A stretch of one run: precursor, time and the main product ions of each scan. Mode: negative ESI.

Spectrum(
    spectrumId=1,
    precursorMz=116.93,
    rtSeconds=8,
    ms2={116.93: 100}
)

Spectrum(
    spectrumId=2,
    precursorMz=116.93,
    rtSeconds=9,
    ms2={116.93: 100, 100.93: 35}
)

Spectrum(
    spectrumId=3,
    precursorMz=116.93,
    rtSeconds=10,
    ms2={116.93: 100, 100.92: 74}
)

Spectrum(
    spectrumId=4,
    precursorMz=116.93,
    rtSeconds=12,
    ms2={116.93: 100, 100.92: 51}
)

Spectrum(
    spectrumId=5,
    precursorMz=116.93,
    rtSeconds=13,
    ms2={100.93: 100, 116.93: 64}
)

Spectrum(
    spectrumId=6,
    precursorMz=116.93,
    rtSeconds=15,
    ms2={116.93: 100}
)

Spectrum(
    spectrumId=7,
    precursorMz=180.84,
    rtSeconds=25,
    ms2={180.84: 100, 100.93: 19}
)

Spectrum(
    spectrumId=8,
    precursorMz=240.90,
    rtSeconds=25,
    ms2={126.90: 100, 161.05: 5}
)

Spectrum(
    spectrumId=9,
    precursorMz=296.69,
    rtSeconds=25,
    ms2={296.69: 100, 216.01: 49, 223.81: 43}
)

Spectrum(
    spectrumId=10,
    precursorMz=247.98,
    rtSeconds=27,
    ms2={126.91: 100}
)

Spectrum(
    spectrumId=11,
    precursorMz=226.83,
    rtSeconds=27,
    ms2={126.91: 100, 226.83: 70, 100.93: 21}
)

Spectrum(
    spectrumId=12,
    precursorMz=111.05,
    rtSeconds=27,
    ms2={111.05: 100}
)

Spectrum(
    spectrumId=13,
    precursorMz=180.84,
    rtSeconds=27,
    ms2={180.84: 100, 180.83: 70}
)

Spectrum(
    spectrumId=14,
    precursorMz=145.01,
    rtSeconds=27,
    ms2={101.06: 100, 144.97: 49}
)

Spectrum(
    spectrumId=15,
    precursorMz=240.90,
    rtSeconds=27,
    ms2={126.91: 100, 151.03: 5, 130.06: 5}
)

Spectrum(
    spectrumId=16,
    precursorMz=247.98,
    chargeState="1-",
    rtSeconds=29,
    ms2={126.91: 100, 129.06: 12}
)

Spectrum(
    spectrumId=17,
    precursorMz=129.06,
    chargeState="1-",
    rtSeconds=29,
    ms2={129.06: 100}
)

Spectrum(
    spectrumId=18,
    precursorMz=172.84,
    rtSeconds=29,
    ms2={172.84: 100, 128.89: 35, 114.99: 12, 155.07: 10, 111.04: 10, 159.84: 8, 172.96: 7}
)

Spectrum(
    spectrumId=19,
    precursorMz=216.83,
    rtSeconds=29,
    ms2={172.84: 100, 174.84: 10}
)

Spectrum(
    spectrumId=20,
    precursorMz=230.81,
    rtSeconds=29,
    ms2={126.90: 100, 230.81: 38, 197.98: 7}
)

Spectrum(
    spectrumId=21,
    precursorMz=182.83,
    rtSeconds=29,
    ms2={182.82: 100, 126.90: 34, 149.05: 24}
)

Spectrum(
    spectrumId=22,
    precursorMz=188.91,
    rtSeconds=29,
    ms2={126.91: 100}
)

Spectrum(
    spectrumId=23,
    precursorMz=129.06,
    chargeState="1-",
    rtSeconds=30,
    ms2={129.06: 100}
)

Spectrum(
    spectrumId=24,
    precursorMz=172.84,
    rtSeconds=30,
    ms2={172.84: 100, 128.89: 27, 127.11: 9, 101.10: 6, 128.90: 4, 129.22: 4, 101.35: 4, 165.05: 4, 173.08: 3}
)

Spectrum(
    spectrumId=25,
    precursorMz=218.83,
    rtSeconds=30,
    ms2={174.84: 100, 126.91: 10, 172.84: 4}
)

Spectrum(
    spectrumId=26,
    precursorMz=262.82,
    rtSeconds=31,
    ms2={126.90: 100, 218.83: 75, 220.83: 64}
)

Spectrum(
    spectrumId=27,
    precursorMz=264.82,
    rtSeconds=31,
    ms2={126.91: 100, 220.83: 68, 218.83: 57}
)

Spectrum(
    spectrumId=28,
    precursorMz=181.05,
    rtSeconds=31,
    ms2={181.06: 100, 118.94: 99, 121.05: 57}
)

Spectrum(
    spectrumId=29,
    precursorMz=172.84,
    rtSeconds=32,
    ms2={172.84: 100, 128.89: 25, 154.94: 11, 100.44: 10, 111.84: 10}
)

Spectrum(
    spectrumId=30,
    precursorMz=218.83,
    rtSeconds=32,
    ms2={174.84: 100, 126.91: 8, 173.85: 2}
)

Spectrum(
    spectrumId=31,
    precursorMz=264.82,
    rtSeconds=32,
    ms2={126.90: 100, 220.83: 58}
)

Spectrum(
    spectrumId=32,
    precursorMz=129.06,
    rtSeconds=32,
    ms2={129.05: 100}
)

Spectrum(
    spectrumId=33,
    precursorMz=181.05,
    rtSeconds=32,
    ms2={181.05: 100, 180.84: 99}
)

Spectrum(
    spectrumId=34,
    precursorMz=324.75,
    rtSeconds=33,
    ms2={126.91: 100, 218.83: 18, 197.15: 15, 182.44: 12, 141.09: 12, 180.83: 12, 151.02: 11}
)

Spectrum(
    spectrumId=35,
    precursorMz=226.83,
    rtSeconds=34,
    ms2={226.83: 100, 126.91: 35, 100.93: 13, 166.06: 13}
)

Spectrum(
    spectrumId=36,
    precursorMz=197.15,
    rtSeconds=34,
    ms2={139.04: 100, 197.05: 81}
)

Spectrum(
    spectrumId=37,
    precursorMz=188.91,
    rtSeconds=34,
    ms2={126.91: 100}
)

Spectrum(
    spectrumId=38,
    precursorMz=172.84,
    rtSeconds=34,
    ms2={172.84: 100}
)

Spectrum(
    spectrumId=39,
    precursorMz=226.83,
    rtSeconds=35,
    ms2={226.83: 100, 126.91: 29}
)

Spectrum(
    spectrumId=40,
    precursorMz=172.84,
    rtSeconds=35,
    ms2={172.84: 100, 128.89: 78}
)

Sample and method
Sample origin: Asparagopsis taxiformis
MS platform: Bruker timsTOF
Time: Spring
Sampling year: 2022
Material: gametophyte thalli
Sample: sample source: sample
Dataset: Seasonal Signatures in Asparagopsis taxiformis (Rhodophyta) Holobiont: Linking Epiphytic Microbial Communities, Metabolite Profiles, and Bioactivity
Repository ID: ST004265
